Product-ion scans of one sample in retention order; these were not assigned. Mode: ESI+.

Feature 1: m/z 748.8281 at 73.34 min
mass/charge | Intensity
:--- | :---
184.0096 | 100
185.0414 | 2
356.3998 | 2
364.3999 | 3
381.4521 | 5
385.3860 | 3
510.5773 | 4
607.7054 | 4
691.0857 | 2
730.8471 | 16
731.8840 | 30

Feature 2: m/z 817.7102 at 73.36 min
mass/charge | Intensity
:--- | :---
184.0494 | 100
185.0182 | 23
186.0270 | 7
799.1840 | 4
799.8933 | 27
800.8336 | 4

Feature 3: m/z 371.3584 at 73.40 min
mass/charge | Intensity
:--- | :---
162.1033 | 37
190.1136 | 34
204.1480 | 34
216.1534 | 36
234.2123 | 44
243.2096 | 37
244.1904 | 100
245.1837 | 48
258.2218 | 51
259.2174 | 42
260.2493 | 58
274.2716 | 39
288.2810 | 52
289.2926 | 42

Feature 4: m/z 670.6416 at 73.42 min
mass/charge | Intensity
:--- | :---
194.1796 | 8
369.3285 | 54
370.4336 | 100
371.3268 | 58
523.6696 | 17
552.6783 | 17
553.8072 | 57
569.6171 | 13
610.6207 | 9
612.4765 | 12
634.7755 | 19
641.5378 | 19
652.7474 | 50
653.6108 | 29

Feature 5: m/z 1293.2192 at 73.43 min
mass/charge | Intensity
:--- | :---
789.4924 | 14
1040.0070 | 17
1040.9991 | 33
1041.9609 | 58
1042.9978 | 28
1057.3076 | 15
1059.9972 | 27
1061.0029 | 29
1082.0447 | 17
1101.2181 | 17
1164.3330 | 15
1234.1927 | 33
1252.6625 | 15
1276.4561 | 100

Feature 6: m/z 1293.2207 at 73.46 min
mass/charge | Intensity
:--- | :---
638.6674 | 13
653.3870 | 15
789.5263 | 12
912.0639 | 13
1055.1399 | 14
1059.6582 | 21
1140.0317 | 15
1233.2329 | 33
1248.3320 | 12
1256.3196 | 16
1257.4948 | 18
1258.4108 | 14
1275.4236 | 100
1276.4917 | 13

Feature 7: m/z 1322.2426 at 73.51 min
mass/charge | Intensity
:--- | :---
281.1709 | 24
637.8777 | 22
695.9197 | 22
711.8647 | 21
1067.8169 | 22
1068.9402 | 27
1259.6847 | 27
1260.5985 | 23
1262.5811 | 87
1270.1675 | 25
1293.0526 | 36
1303.6826 | 30
1304.4901 | 100
1305.4080 | 70

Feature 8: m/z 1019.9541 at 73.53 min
mass/charge | Intensity
:--- | :---
369.4514 | 100
649.6624 | 23
651.7034 | 38
663.8079 | 13
689.8268 | 13
697.9045 | 9
717.9835 | 8
723.8601 | 9
731.8794 | 16
737.8974 | 36
743.8882 | 14
757.9119 | 10
960.8185 | 13
1002.0503 | 25

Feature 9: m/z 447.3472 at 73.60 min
mass/charge | Intensity
:--- | :---
85.0326 | 23
99.0345 | 19
141.0308 | 80
148.9517 | 7
289.1405 | 100
307.1698 | 38
429.4264 | 5
430.9694 | 4

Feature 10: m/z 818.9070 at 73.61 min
mass/charge | Intensity
:--- | :---
506.5676 | 3
507.5708 | 1
534.5992 | 3
535.6028 | 1
562.6306 | 7
563.6337 | 3
566.6252 | 1
590.6616 | 3
591.6656 | 1
800.8990 | 5
801.9022 | 3
802.9030 | 1
818.9080 | 100

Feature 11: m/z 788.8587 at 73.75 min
mass/charge | Intensity
:--- | :---
184.0416 | 100
185.0351 | 7
552.8517 | 2
728.8621 | 2
752.9204 | 2
754.0414 | 5
770.9381 | 25
771.9201 | 33

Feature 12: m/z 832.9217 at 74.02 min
mass/charge | Intensity
:--- | :---
183.9980 | 9
300.3539 | 4
355.1118 | 4
356.3796 | 9
520.6392 | 7
561.4966 | 4
576.6899 | 7
590.7809 | 5
772.8021 | 4
773.7018 | 6
774.7429 | 4
814.8640 | 28
815.8721 | 100
816.5173 | 4

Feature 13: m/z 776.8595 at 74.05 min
mass/charge | Intensity
:--- | :---
184.0737 | 53
185.0782 | 6
186.0781 | 3
249.7558 | 2
268.2998 | 2
272.2955 | 13
296.3308 | 6
300.3264 | 22
356.3913 | 5
385.2086 | 2
385.2739 | 5
409.3098 | 2
758.8548 | 4
776.8604 | 100

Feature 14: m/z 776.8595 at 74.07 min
mass/charge | Intensity
:--- | :---
184.0855 | 9
272.3068 | 5
300.3021 | 20
301.3741 | 2
385.4376 | 6
390.3926 | 3
392.3974 | 12
409.3021 | 12
580.9453 | 2
652.6796 | 6
718.7647 | 3
741.7292 | 4
758.9035 | 35
759.9097 | 100

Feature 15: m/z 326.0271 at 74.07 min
mass/charge | Intensity
:--- | :---
222.9942 | 5
223.9786 | 9
224.9794 | 77
233.0375 | 2
266.0061 | 37
266.9900 | 100

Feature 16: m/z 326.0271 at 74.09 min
mass/charge | Intensity
:--- | :---
123.0510 | 7
165.1193 | 7
181.1749 | 8
200.2378 | 7
253.2613 | 10
265.9570 | 100
267.0845 | 64
280.2785 | 11
289.3417 | 7
290.3624 | 23
291.1608 | 5
307.2880 | 55
308.3037 | 70
309.2695 | 42

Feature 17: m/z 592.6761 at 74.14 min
mass/charge | Intensity
:--- | :---
592.2716 | 19
592.8954 | 100

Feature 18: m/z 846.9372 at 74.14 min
mass/charge | Intensity
:--- | :---
534.5991 | 4
535.6021 | 1
562.6300 | 1
576.6460 | 1
590.6614 | 8
591.6652 | 3
594.6568 | 1
828.9294 | 4
829.9319 | 2
846.9382 | 100

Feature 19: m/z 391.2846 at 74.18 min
mass/charge | Intensity
:--- | :---
113.0580 | 24
148.9884 | 100
167.0171 | 22
261.0724 | 15
279.1385 | 91

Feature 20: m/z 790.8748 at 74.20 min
mass/charge | Intensity
:--- | :---
184.0116 | 65
185.1628 | 9
519.6221 | 8
534.8121 | 7
552.7277 | 7
592.8179 | 55
605.6767 | 15
618.9282 | 5
649.7208 | 12
650.7568 | 5
731.5791 | 5
747.7118 | 5
772.9248 | 58
773.9426 | 100

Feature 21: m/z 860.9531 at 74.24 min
mass/charge | Intensity
:--- | :---
169.1651 | 2
239.2412 | 3
719.8722 | 2
842.3858 | 6
843.2625 | 31
844.0154 | 100

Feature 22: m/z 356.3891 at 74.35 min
mass/charge | Intensity
:--- | :---
254.2436 | 3
257.3088 | 2
282.1672 | 3
285.0041 | 3
296.2568 | 4
297.2124 | 2
310.3679 | 2
314.2091 | 3
320.3891 | 4
338.4206 | 100
339.2946 | 35

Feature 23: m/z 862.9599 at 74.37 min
mass/charge | Intensity
:--- | :---
356.3618 | 4
495.3674 | 7
549.5988 | 5
562.7283 | 3
563.6044 | 7
565.6373 | 3
577.5993 | 6
589.7457 | 5
591.6049 | 5
802.9283 | 5
803.8261 | 4
804.7448 | 11
844.4233 | 14
845.8350 | 100

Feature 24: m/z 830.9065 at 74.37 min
mass/charge | Intensity
:--- | :---
125.0000 | 3
184.0739 | 100
185.0772 | 9
284.2948 | 3

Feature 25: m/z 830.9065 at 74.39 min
mass/charge | Intensity
:--- | :---
184.0075 | 100
185.0900 | 12
463.5375 | 72
630.8315 | 12
636.9565 | 13
671.8055 | 9
689.8854 | 71
771.7634 | 16
795.0851 | 14
796.0146 | 28
813.0051 | 99
814.0156 | 98

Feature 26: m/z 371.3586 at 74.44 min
mass/charge | Intensity
:--- | :---
147.1171 | 1
148.1205 | 1
161.1337 | 1
162.1360 | 1
195.0363 | 1
204.1842 | 1
216.1841 | 1
244.2129 | 1
245.2188 | 1
258.2295 | 1
261.2505 | 1
274.2600 | 1
352.3961 | 1
371.3589 | 100

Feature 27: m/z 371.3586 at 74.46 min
mass/charge | Intensity
:--- | :---
135.0036 | 40
136.0471 | 52
148.0641 | 45
162.1245 | 48
204.1338 | 50
234.2629 | 57
235.2747 | 46
244.2359 | 100
245.2157 | 75
259.2177 | 92
261.3164 | 44
274.3283 | 43
288.3557 | 42
355.0857 | 39

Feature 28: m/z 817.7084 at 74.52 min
mass/charge | Intensity
:--- | :---
184.0497 | 100
185.0231 | 24
186.0251 | 8
773.8815 | 3
799.8229 | 35

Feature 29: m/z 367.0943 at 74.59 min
mass/charge | Intensity
:--- | :---
97.9002 | 55
101.0253 | 63
109.1012 | 67
149.0163 | 54
159.1165 | 100
261.8884 | 55
349.2930 | 74

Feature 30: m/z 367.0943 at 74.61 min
mass/charge | Intensity
:--- | :---
241.1314 | 4
307.3668 | 5
309.0610 | 100
321.3466 | 2
331.3306 | 5
340.0325 | 34
349.3224 | 30
350.3396 | 4

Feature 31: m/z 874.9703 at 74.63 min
mass/charge | Intensity
:--- | :---
562.7054 | 18
563.8268 | 14
575.7219 | 9
590.8244 | 16
591.8661 | 7
618.8350 | 17
619.8987 | 10
646.9346 | 4
815.7956 | 4
857.0813 | 69
858.0503 | 100

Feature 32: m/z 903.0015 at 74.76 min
mass/charge | Intensity
:--- | :---
281.0606 | 2
603.6040 | 11
843.5396 | 5
844.8697 | 3
866.8672 | 3
868.1395 | 3
884.2134 | 11
885.1857 | 32
885.9861 | 100

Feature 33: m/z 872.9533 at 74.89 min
mass/charge | Intensity
:--- | :---
183.9485 | 6
573.7738 | 6
575.7532 | 9
599.8589 | 6
601.6399 | 7
636.9353 | 36
687.8877 | 7
813.7869 | 13
814.8743 | 10
836.9078 | 11
838.1527 | 19
841.2104 | 6
855.0449 | 83
856.0499 | 100

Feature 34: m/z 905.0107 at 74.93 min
mass/charge | Intensity
:--- | :---
198.1662 | 3
577.5744 | 3
581.0184 | 3
603.6261 | 3
605.4662 | 6
633.8620 | 3
845.1136 | 2
845.8110 | 3
846.7082 | 2
885.9941 | 3
886.8734 | 24
887.9618 | 100
888.9706 | 2
905.0193 | 23

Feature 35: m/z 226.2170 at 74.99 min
mass/charge | Intensity
:--- | :---
72.0246 | 10
86.1058 | 49
123.0819 | 9
141.1565 | 7
152.1474 | 10
155.0850 | 7
156.2021 | 9
166.1381 | 100
167.2057 | 30
179.1683 | 10
184.1549 | 12
199.1857 | 6
208.1474 | 71
209.2209 | 9

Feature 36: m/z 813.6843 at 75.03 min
mass/charge | Intensity
:--- | :---
183.9998 | 100
184.9439 | 4
445.3848 | 3
557.5518 | 2
673.7595 | 3
753.8856 | 3
754.6893 | 4
795.7285 | 31
796.7286 | 4

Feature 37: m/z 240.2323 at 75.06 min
mass/charge | Intensity
:--- | :---
100.1178 | 22
151.9841 | 10
155.1658 | 17
164.0822 | 9
168.1512 | 8
178.1102 | 8
180.0332 | 22
181.0508 | 39
181.9740 | 61
198.2108 | 20
204.1108 | 9
212.1228 | 12
222.2136 | 100
223.1641 | 44

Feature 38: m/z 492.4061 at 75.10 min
mass/charge | Intensity
:--- | :---
392.4034 | 6
418.4283 | 9
432.4116 | 6
433.1873 | 5
434.2703 | 10
435.4108 | 5
446.3556 | 20
447.3747 | 95
448.3876 | 12
450.1077 | 7
460.3542 | 5
474.4507 | 100
475.4378 | 41
484.2122 | 6

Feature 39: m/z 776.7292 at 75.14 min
mass/charge | Intensity
:--- | :---
95.0861 | 4
97.0322 | 3
125.0002 | 3
150.9182 | 3
184.0737 | 100
185.0773 | 16
186.0784 | 5
283.0132 | 3
355.1855 | 3
385.2743 | 9
501.5745 | 3
520.5803 | 3
534.4993 | 3
652.5986 | 8

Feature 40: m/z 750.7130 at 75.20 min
mass/charge | Intensity
:--- | :---
124.9999 | 7
146.9238 | 4
166.1200 | 3
184.0738 | 100
185.0777 | 23
186.0786 | 10
438.7950 | 4
523.5980 | 4
523.6541 | 3
568.7858 | 3
591.3659 | 3
603.1482 | 4
609.2974 | 4
741.1947 | 3

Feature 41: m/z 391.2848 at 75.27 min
mass/charge | Intensity
:--- | :---
113.0461 | 26
148.9475 | 100
166.9685 | 23
261.0497 | 18
279.0910 | 98
373.3921 | 4

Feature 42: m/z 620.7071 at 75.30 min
mass/charge | Intensity
:--- | :---
619.6953 | 13
620.7075 | 100
620.8847 | 1
620.9278 | 1
620.9738 | 1
621.0191 | 1

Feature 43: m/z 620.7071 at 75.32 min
mass/charge | Intensity
:--- | :---
619.9680 | 14
620.8987 | 100

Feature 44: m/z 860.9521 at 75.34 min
mass/charge | Intensity
:--- | :---
492.5612 | 5
549.6483 | 3
552.7921 | 5
561.6411 | 3
575.7140 | 4
604.6882 | 8
719.8286 | 8
800.7772 | 5
801.8343 | 6
802.8208 | 8
824.9425 | 3
831.0400 | 5
842.7831 | 18
843.9815 | 100

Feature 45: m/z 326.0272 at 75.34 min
mass/charge | Intensity
:--- | :---
222.9943 | 7
223.9786 | 14
224.9793 | 100
233.0375 | 2
248.9740 | 2
266.0061 | 33
266.9899 | 90

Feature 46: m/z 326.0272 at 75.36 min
mass/charge | Intensity
:--- | :---
151.1935 | 5
159.0811 | 6
209.0698 | 5
234.1674 | 7
238.2101 | 8
265.9779 | 100
267.0562 | 38
268.1021 | 6
284.2438 | 15
291.1710 | 6
298.2578 | 6
307.3380 | 37
308.3014 | 95
309.2166 | 29

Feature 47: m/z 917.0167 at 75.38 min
mass/charge | Intensity
:--- | :---
423.4747 | 2
592.7861 | 2
608.8699 | 12
609.8212 | 3
733.8166 | 4
832.6505 | 3
839.7406 | 3
856.8630 | 10
857.7563 | 11
858.8274 | 10
881.8194 | 5
885.1544 | 2
898.7228 | 37
899.8732 | 100

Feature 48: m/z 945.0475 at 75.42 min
mass/charge | Intensity
:--- | :---
181.1467 | 5
636.8843 | 11
782.8184 | 3
860.1316 | 3
882.0747 | 3
885.0867 | 3
885.7734 | 4
890.0176 | 3
910.2437 | 4
926.5183 | 28
927.4283 | 53
928.1551 | 100
936.0357 | 5
945.0541 | 24

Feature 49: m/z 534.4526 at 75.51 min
mass/charge | Intensity
:--- | :---
200.0836 | 9
270.1673 | 7
292.2861 | 8
458.5352 | 11
473.8840 | 19
475.2213 | 26
476.5670 | 11
477.2466 | 10
489.5518 | 9
498.7963 | 13
499.5154 | 11
516.5718 | 100
517.4050 | 71
526.0624 | 9

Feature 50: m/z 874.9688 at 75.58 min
mass/charge | Intensity
:--- | :---
182.9423 | 1
184.0738 | 24
283.9258 | 1
297.9463 | 1
361.8847 | 1
544.6097 | 1
553.5741 | 1
562.6350 | 3
589.1559 | 1
590.6658 | 3
618.6984 | 2
856.9651 | 5
874.9697 | 100

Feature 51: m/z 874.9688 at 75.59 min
mass/charge | Intensity
:--- | :---
183.9853 | 6
439.6538 | 5
562.8804 | 11
563.8165 | 7
575.6434 | 9
577.5981 | 9
590.9269 | 9
603.6526 | 6
604.9582 | 8
618.7604 | 16
815.8834 | 23
839.0349 | 6
857.0933 | 65
858.1221 | 100

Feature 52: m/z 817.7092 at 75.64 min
mass/charge | Intensity
:--- | :---
184.0239 | 100
185.0626 | 24
186.0354 | 8
757.8657 | 2
799.8434 | 29
800.9137 | 3

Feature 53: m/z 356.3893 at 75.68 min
mass/charge | Intensity
:--- | :---
134.9224 | 14
197.1294 | 19
225.1880 | 14
226.1706 | 24
251.2015 | 22
278.2602 | 24
285.3131 | 14
296.2892 | 100
297.2527 | 58
298.3250 | 28
310.3495 | 17
313.1703 | 14
324.2961 | 20
348.2314 | 19

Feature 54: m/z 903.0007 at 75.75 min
mass/charge | Intensity
:--- | :---
590.8389 | 37
591.8138 | 21
603.6631 | 5
646.9435 | 20
647.9084 | 12
885.1624 | 77
886.1528 | 100

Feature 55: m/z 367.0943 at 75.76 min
mass/charge | Intensity
:--- | :---
123.1170 | 100
187.2096 | 68
285.2568 | 70
325.2733 | 65
349.3071 | 54

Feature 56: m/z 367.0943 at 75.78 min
mass/charge | Intensity
:--- | :---
117.0792 | 2
123.1137 | 4
181.1528 | 4
241.2264 | 5
251.2122 | 3
255.2992 | 4
307.2021 | 15
308.3209 | 4
309.0960 | 100
325.3170 | 3
331.3990 | 6
340.1823 | 41
349.3827 | 39
350.3057 | 4

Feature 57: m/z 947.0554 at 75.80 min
mass/charge | Intensity
:--- | :---
227.2111 | 2
370.4268 | 3
667.2939 | 2
673.7861 | 3
770.8564 | 2
857.6956 | 2
861.9414 | 3
884.9182 | 3
886.5488 | 4
887.8322 | 5
888.8229 | 6
928.4442 | 4
929.4683 | 39
930.1172 | 100

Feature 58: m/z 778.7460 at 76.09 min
mass/charge | Intensity
:--- | :---
146.9823 | 16
173.9191 | 2
184.0738 | 6
286.2204 | 2
368.1237 | 2
387.2944 | 5
432.2188 | 2
493.7646 | 2
632.6374 | 4
654.6169 | 100
655.6197 | 13
677.5433 | 3

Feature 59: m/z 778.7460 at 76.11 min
mass/charge | Intensity
:--- | :---
369.3760 | 13
387.3088 | 4
390.4816 | 2
392.3530 | 11
393.4753 | 2
507.5938 | 3
637.5746 | 2
654.7328 | 100
655.8356 | 36
720.7864 | 2
743.7784 | 12
760.7296 | 7
761.8106 | 6

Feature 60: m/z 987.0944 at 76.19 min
mass/charge | Intensity
:--- | :---
251.2420 | 9
314.3300 | 6
603.6142 | 4
678.9868 | 5
697.4324 | 4
756.6937 | 7
861.8576 | 4
889.1149 | 4
901.8903 | 7
912.8430 | 4
928.8783 | 7
951.3618 | 5
969.1727 | 39
970.2116 | 100

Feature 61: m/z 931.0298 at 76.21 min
mass/charge | Intensity
:--- | :---
618.8099 | 31
619.7759 | 19
646.8485 | 18
647.9247 | 10
674.9066 | 4
913.1559 | 65
914.1542 | 100

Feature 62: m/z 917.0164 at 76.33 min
mass/charge | Intensity
:--- | :---
328.9279 | 4
590.8619 | 6
595.8109 | 5
608.8024 | 14
648.8408 | 9
832.4779 | 8
839.7286 | 5
854.8097 | 5
857.8065 | 45
858.9356 | 21
883.1021 | 5
898.9439 | 58
899.9232 | 100
907.8820 | 9

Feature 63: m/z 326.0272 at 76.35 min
mass/charge | Intensity
:--- | :---
132.1581 | 8
154.0249 | 6
182.0841 | 7
191.0845 | 8
238.1471 | 17
239.2445 | 10
266.1164 | 100
267.1614 | 44
268.1646 | 21
270.2038 | 12
284.1611 | 10
290.1520 | 6
308.3191 | 79
309.3271 | 40

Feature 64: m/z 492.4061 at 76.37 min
mass/charge | Intensity
:--- | :---
177.1963 | 7
325.3702 | 19
374.3059 | 12
431.5270 | 6
432.3689 | 19
434.4142 | 16
435.4449 | 7
447.4194 | 100
456.4810 | 8
457.4026 | 7
474.4473 | 78
475.4678 | 60
476.2367 | 7
484.0613 | 7

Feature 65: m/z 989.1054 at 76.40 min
mass/charge | Intensity
:--- | :---
575.7394 | 17
659.4186 | 14
680.8354 | 14
681.7701 | 14
705.7546 | 15
708.5204 | 13
766.0209 | 19
819.5966 | 16
890.0238 | 17
931.7553 | 24
953.0984 | 12
971.0577 | 66
972.1804 | 100
972.8933 | 11

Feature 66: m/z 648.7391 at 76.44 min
mass/charge | Intensity
:--- | :---
647.7267 | 33
648.3196 | 1
648.3699 | 1
648.4231 | 1
648.5178 | 1
648.7382 | 100
648.9247 | 1
648.9692 | 1
649.0195 | 1

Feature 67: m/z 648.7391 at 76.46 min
mass/charge | Intensity
:--- | :---
647.8823 | 27
648.8610 | 100

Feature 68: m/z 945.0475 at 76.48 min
mass/charge | Intensity
:--- | :---
237.0846 | 3
632.5972 | 4
643.5284 | 10
717.9264 | 5
838.9761 | 5
860.6713 | 4
867.4771 | 5
885.8027 | 17
886.6702 | 9
887.7593 | 6
926.3588 | 11
927.0189 | 35
928.0676 | 100
928.7018 | 4

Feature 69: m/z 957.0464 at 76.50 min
mass/charge | Intensity
:--- | :---
617.8633 | 6
701.5353 | 6
731.8513 | 6
736.8044 | 6
766.9703 | 6
835.3824 | 8
901.3161 | 6
911.0421 | 6
922.0895 | 28
925.6269 | 8
929.2410 | 6
939.0151 | 59
940.0232 | 100
940.8098 | 6

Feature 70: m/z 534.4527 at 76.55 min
mass/charge | Intensity
:--- | :---
200.2568 | 8
345.3835 | 10
349.3157 | 10
377.2436 | 11
439.4068 | 17
446.6974 | 11
474.4655 | 31
475.2774 | 22
476.4075 | 21
477.2296 | 12
499.5376 | 9
516.5777 | 100
517.6039 | 69
525.3085 | 12

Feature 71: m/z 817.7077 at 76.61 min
mass/charge | Intensity
:--- | :---
183.9749 | 100
184.9470 | 26
185.9409 | 11
799.8154 | 28
800.7441 | 6

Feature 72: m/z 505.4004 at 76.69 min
mass/charge | Intensity
:--- | :---
209.1749 | 8
295.3379 | 5
324.3501 | 4
407.2494 | 4
417.3387 | 13
423.4622 | 4
429.1666 | 14
445.3459 | 13
447.3279 | 27
461.3257 | 4
463.2900 | 7
487.5132 | 100
488.5076 | 21
496.8495 | 24

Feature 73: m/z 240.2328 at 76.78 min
mass/charge | Intensity
:--- | :---
86.1199 | 38
100.1343 | 16
180.1558 | 62
181.0224 | 100
181.9931 | 70
194.1002 | 14
195.1416 | 11
198.0832 | 10
200.1236 | 9
204.2162 | 9
205.1766 | 7
212.1015 | 21
222.1027 | 58
223.2247 | 14

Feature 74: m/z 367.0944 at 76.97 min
mass/charge | Intensity
:--- | :---
102.0471 | 43
109.1018 | 82
116.9505 | 50
181.0243 | 100
191.8830 | 52
245.2042 | 61
250.0822 | 52
273.7838 | 56

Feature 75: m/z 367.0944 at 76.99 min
mass/charge | Intensity
:--- | :---
123.1098 | 3
149.1412 | 3
160.9798 | 2
255.2036 | 2
305.3807 | 2
307.3080 | 7
309.0383 | 100
310.2979 | 3
321.3548 | 3
325.3549 | 4
331.2019 | 2
340.1044 | 28
349.4188 | 28
350.4253 | 4

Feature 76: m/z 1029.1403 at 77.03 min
mass/charge | Intensity
:--- | :---
266.9747 | 8
628.3748 | 11
651.1577 | 14
783.7553 | 12
832.7456 | 8
856.2562 | 10
943.8104 | 13
944.6837 | 19
969.0552 | 16
970.9459 | 10
999.0167 | 10
1005.0751 | 12
1011.0144 | 33
1012.0835 | 100

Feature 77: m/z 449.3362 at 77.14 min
mass/charge | Intensity
:--- | :---
85.0094 | 18
141.0900 | 49
142.1880 | 23
143.1295 | 7
148.9640 | 8
290.3461 | 31
291.2114 | 41
308.2791 | 16
309.3067 | 8
347.3407 | 8
389.2861 | 23
391.2551 | 33
431.4297 | 100
432.4612 | 9

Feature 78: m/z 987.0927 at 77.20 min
mass/charge | Intensity
:--- | :---
264.2606 | 5
265.1870 | 4
350.1489 | 6
573.3018 | 4
575.5475 | 7
663.5327 | 5
687.6151 | 7
889.1234 | 6
913.3499 | 4
926.6794 | 4
943.9494 | 7
951.5284 | 4
968.8766 | 15
970.0837 | 100

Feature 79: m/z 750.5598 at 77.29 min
mass/charge | Intensity
:--- | :---
183.9972 | 100
185.0329 | 18
361.3091 | 50
364.3555 | 56
387.4384 | 24
390.2653 | 90
493.5750 | 20
507.5769 | 31
511.6920 | 25
553.5673 | 19
626.7084 | 84
690.5435 | 22
732.7477 | 90
733.6457 | 32

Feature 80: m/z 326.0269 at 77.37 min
mass/charge | Intensity
:--- | :---
164.0305 | 7
165.1680 | 8
166.0908 | 9
167.1758 | 8
183.1682 | 6
198.0603 | 7
265.9752 | 100
266.9952 | 56
268.0977 | 11
284.1418 | 8
290.2681 | 8
308.3447 | 94
309.2736 | 28
317.7791 | 9

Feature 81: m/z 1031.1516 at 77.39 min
mass/charge | Intensity
:--- | :---
602.7981 | 17
688.9021 | 16
771.6395 | 29
774.0551 | 28
837.9018 | 45
839.8528 | 31
900.9656 | 22
925.2190 | 26
946.8645 | 15
972.7773 | 17
995.1556 | 42
996.6273 | 31
1012.8216 | 62
1013.9487 | 100

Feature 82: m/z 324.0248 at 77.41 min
mass/charge | Intensity
:--- | :---
179.8748 | 10
220.1337 | 9
225.2359 | 9
249.3136 | 8
264.0163 | 99
265.0374 | 49
266.0996 | 14
278.0900 | 11
281.1698 | 13
282.1505 | 9
288.1961 | 20
305.3314 | 49
306.2588 | 100
307.1845 | 25

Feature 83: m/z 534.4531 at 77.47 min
mass/charge | Intensity
:--- | :---
198.2427 | 14
296.2906 | 18
448.8268 | 24
473.3319 | 11
474.4386 | 18
475.1074 | 11
476.4156 | 30
477.2702 | 10
490.3752 | 20
493.3661 | 16
516.4008 | 100
517.4304 | 96
518.2251 | 12
526.0329 | 12

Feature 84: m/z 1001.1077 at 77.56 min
mass/charge | Intensity
:--- | :---
324.8560 | 9
578.8229 | 14
762.7604 | 11
809.8063 | 10
810.7245 | 12
835.7567 | 10
838.8670 | 23
879.9725 | 18
884.9749 | 10
916.6871 | 26
941.1955 | 11
942.6710 | 38
983.0820 | 21
984.2993 | 100

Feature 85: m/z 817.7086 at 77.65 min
mass/charge | Intensity
:--- | :---
183.9746 | 100
184.9698 | 19
186.0299 | 8
758.4705 | 3
799.7600 | 28

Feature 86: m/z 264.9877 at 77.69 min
mass/charge | Intensity
:--- | :---
132.1388 | 3
133.1417 | 2
221.9931 | 10
222.9773 | 100
223.9786 | 71
224.9794 | 40
241.9892 | 2
247.9722 | 3
264.9873 | 35

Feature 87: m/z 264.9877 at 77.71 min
mass/charge | Intensity
:--- | :---
123.1149 | 4
132.0895 | 100
133.1099 | 86
149.1248 | 4
163.2052 | 4
181.0746 | 14
190.1192 | 4
205.1638 | 10
206.1772 | 4
207.1917 | 6
219.2221 | 5
223.2791 | 4
247.2561 | 61
248.2748 | 9

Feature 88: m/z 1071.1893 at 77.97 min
mass/charge | Intensity
:--- | :---
421.4579 | 7
531.4593 | 10
707.6488 | 6
787.1783 | 8
824.1783 | 7
834.5898 | 7
880.1836 | 7
887.1558 | 9
963.9131 | 8
1011.3433 | 12
1014.0188 | 9
1052.1964 | 10
1053.6289 | 67
1054.3525 | 100

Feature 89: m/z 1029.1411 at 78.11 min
mass/charge | Intensity
:--- | :---
390.1779 | 20
558.7333 | 13
591.0300 | 18
832.8613 | 17
846.7921 | 23
943.9143 | 12
959.4445 | 12
969.8515 | 16
993.0119 | 23
995.0487 | 13
999.4532 | 17
1011.0294 | 100
1012.0871 | 90
1012.9449 | 13

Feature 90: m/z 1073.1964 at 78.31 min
mass/charge | Intensity
:--- | :---
575.5732 | 13
633.4210 | 11
807.6172 | 12
889.9897 | 20
891.0045 | 16
899.7747 | 10
988.6742 | 13
1010.9490 | 16
1013.2152 | 40
1027.9572 | 11
1029.2986 | 14
1037.4226 | 12
1055.4923 | 71
1056.3041 | 100

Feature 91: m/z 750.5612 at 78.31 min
mass/charge | Intensity
:--- | :---
184.0737 | 100
185.0778 | 20
186.0772 | 9
282.3160 | 39
283.3196 | 24
338.3791 | 31
339.3818 | 32
549.6140 | 12
576.6403 | 5
577.6479 | 44
578.6590 | 9
579.6655 | 16
595.6532 | 12
626.5890 | 7

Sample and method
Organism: Homo sapiens
MS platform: LTQ Orbitrap Velos
Time: 12 h
Treatment: mock infection (no virus)
Method: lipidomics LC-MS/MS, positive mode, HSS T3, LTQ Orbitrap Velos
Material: primary lung fibroblasts
Project: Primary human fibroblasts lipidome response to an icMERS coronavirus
